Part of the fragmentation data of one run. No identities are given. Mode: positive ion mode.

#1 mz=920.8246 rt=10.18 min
#m/z  height
226.957  16
255.907  13
288.930  14
330.956  14
336.919  13
413.266  100
414.270  31
531.531  13
562.791  13
576.505  17
599.242  17
718.857  14
789.985  23
850.649  17

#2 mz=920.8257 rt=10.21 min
#m/z  height
117.019  14
124.941  13
226.956  14
343.193  14
355.080  14
370.974  13
375.163  15
381.289  16
413.268  100
414.268  32
498.899  15
525.410  14
677.987  16
789.989  27

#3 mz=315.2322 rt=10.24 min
#m/z  height
149.026  25
187.053  36
199.112  32
210.091  32
233.132  30
248.937  25
249.914  27
257.185  28
261.074  38
266.165  31
277.220  35
283.762  38
292.918  40
313.210  100

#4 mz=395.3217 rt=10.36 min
#m/z  height
134.999  19
212.982  17
222.020  18
243.221  19
263.144  15
271.082  15
280.166  19
329.242  18
336.670  19
347.171  15
355.923  22
365.103  18
393.210  100
393.266  16

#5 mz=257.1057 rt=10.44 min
#m/z  height
56.029  100
133.088  89
138.139  62
146.058  69
148.977  61
177.109  61
186.056  70
225.135  62
239.159  70
240.130  74
255.150  51
255.198  72

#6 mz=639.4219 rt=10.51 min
#m/z  height
136.112  46
207.175  42
213.180  46
243.129  51
284.265  46
329.243  49
329.918  53
336.938  43
387.245  49
483.221  49
543.238  48
569.305  100
637.395  53
637.462  57

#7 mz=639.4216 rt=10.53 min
#m/z  height
135.004  59
158.968  64
183.134  57
216.935  49
226.955  52
343.138  55
376.205  76
486.805  49
569.312  100
571.327  56
591.301  73
636.459  84
637.352  64
637.460  57

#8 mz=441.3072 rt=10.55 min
#m/z  height
123.836  51
135.016  40
238.912  48
261.119  37
265.121  52
287.302  38
337.168  53
381.301  41
389.712  43
400.278  50
407.119  40
439.240  72
439.283  100
439.336  64

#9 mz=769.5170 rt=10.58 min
#m/z  height
111.081  16
115.037  18
195.003  100
226.954  25
362.922  16
430.913  18
441.238  21
498.909  19
577.525  23
603.543  21
625.522  17
765.542  35
766.540  38
767.549  41

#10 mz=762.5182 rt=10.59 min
#m/z  height
167.982  19
184.075  100
185.079  19
198.970  44
226.949  17
244.975  15
247.204  15
327.226  14
575.503  20
589.520  22
603.521  15
759.433  19
760.478  16
760.588  15

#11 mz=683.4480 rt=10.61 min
#m/z  height
186.137  62
226.960  55
240.252  60
259.119  59
283.273  57
299.203  52
302.209  55
332.188  57
354.903  57
476.951  54
547.471  50
594.192  49
681.388  100
681.426  53

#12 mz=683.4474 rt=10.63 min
#m/z  height
147.062  54
158.963  55
200.950  99
226.957  58
283.276  58
347.898  68
482.840  62
495.217  77
496.272  54
525.844  60
545.469  56
561.465  62
597.315  100
635.316  60

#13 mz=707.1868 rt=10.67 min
#m/z  height
115.073  40
295.237  40
355.075  58
357.063  100
371.102  49
372.091  51
373.096  49
422.852  45
430.089  68
431.089  56
446.114  48
447.117  41
563.503  55
586.504  41

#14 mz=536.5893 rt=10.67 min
#m/z  height
82.065  51
158.960  53
172.178  61
191.033  53
265.959  77
270.980  56
271.112  66
281.306  61
284.290  100
322.807  57
401.931  65
469.928  60
474.416  58
508.544  52

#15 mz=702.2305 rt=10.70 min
#m/z  height
207.035  25
223.060  38
226.948  29
267.004  31
281.049  25
355.070  44
359.033  32
371.103  100
372.105  65
429.088  45
430.096  28
430.915  37
445.118  52
446.117  32

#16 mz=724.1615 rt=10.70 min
#m/z  height
135.002  41
226.957  23
247.147  26
273.252  25
453.206  23
482.818  25
550.492  26
579.522  25
685.429  41
686.442  30
721.518  79
721.612  40
722.509  100
722.590  28

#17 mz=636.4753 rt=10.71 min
#m/z  height
158.964  23
226.215  18
226.950  18
291.227  14
311.307  14
362.927  19
430.912  20
435.283  12
495.441  100
496.447  33
569.323  12
633.422  12
633.470  21
634.469  19

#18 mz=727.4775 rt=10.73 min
#m/z  height
184.073  57
222.150  67
294.202  69
351.812  55
433.234  67
457.251  56
496.843  57
503.312  76
552.504  59
592.814  57
657.362  100
685.434  67
686.447  68
706.834  58

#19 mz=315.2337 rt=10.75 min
#m/z  height
102.093  73
175.065  66
215.060  66
227.025  88
235.775  67
249.913  62
258.865  66
312.283  100
313.211  64

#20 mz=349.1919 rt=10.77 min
#m/z  height
98.884  48
128.996  57
160.138  48
179.066  54
218.173  100
227.007  45
247.826  49
311.131  53
313.019  62
326.964  46
347.143  45
347.171  45

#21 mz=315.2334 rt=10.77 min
#m/z  height
165.035  54
181.106  51
187.123  56
205.085  43
219.816  54
241.159  57
257.171  47
282.917  43
293.063  51
295.189  55
312.970  52
313.198  60
313.230  100
313.361  45

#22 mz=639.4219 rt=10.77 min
#m/z  height
109.099  26
219.124  30
226.949  31
257.216  29
282.288  31
282.720  29
416.172  27
431.966  29
495.437  100
536.827  29
561.054  27
622.928  31
637.388  39
637.426  32

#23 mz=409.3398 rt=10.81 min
#m/z  height
77.994  54
135.003  55
151.099  54
202.093  53
270.976  100
280.762  58
288.131  53
322.863  54
335.746  52
342.050  54
365.010  53
406.315  53
407.189  85
407.337  53

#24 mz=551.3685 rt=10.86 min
#m/z  height
130.163  26
166.095  28
171.070  25
254.133  21
298.348  39
331.175  21
466.259  43
469.336  22
481.261  49
481.298  30
508.546  100
509.550  26
543.365  23
548.447  27

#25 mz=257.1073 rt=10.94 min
#m/z  height
58.910  64
139.152  64
173.114  54
175.059  100
195.113  54
196.137  53
200.075  62
223.905  79
226.129  54
238.124  60
239.163  62
240.155  57
241.136  64
255.304  76

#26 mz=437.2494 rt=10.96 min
#m/z  height
149.025  71
265.991  40
301.225  32
304.974  51
309.357  33
318.154  46
320.857  52
332.930  50
361.763  34
368.420  33
397.030  36
434.260  39
435.341  100
435.413  40

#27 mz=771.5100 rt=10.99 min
#m/z  height
147.999  29
158.967  66
179.012  31
195.004  100
226.951  58
266.186  31
274.235  27
413.217  36
430.919  58
575.514  36
621.883  28
706.443  37
767.535  42
769.502  47

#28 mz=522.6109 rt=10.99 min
#m/z  height
98.988  59
169.126  62
177.119  59
184.979  88
239.160  62
271.320  64
375.867  88
382.313  61
455.309  100
456.297  68
478.292  62
479.111  66
503.342  76
519.368  96

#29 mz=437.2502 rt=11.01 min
#m/z  height
127.147  49
150.029  44
161.819  42
165.124  47
166.086  49
272.209  46
308.217  45
310.330  42
366.117  46
383.457  44
406.212  48
420.284  42
435.147  47
435.354  100

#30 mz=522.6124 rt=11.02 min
#m/z  height
150.871  55
216.916  44
226.006  54
227.201  49
329.164  48
341.170  45
440.175  48
455.309  100
456.237  45
456.314  54
480.701  44
485.301  42
513.566  43
518.230  42

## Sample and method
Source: Pseudomonas
MS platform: maXis
Preparation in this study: Bacterial cultures extracted with ethyl acetate or methanol; LC-MS on a maXis qTOF.
Sample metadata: extract: methanol
Study: Pseudomonas Isolates HumanLung CF
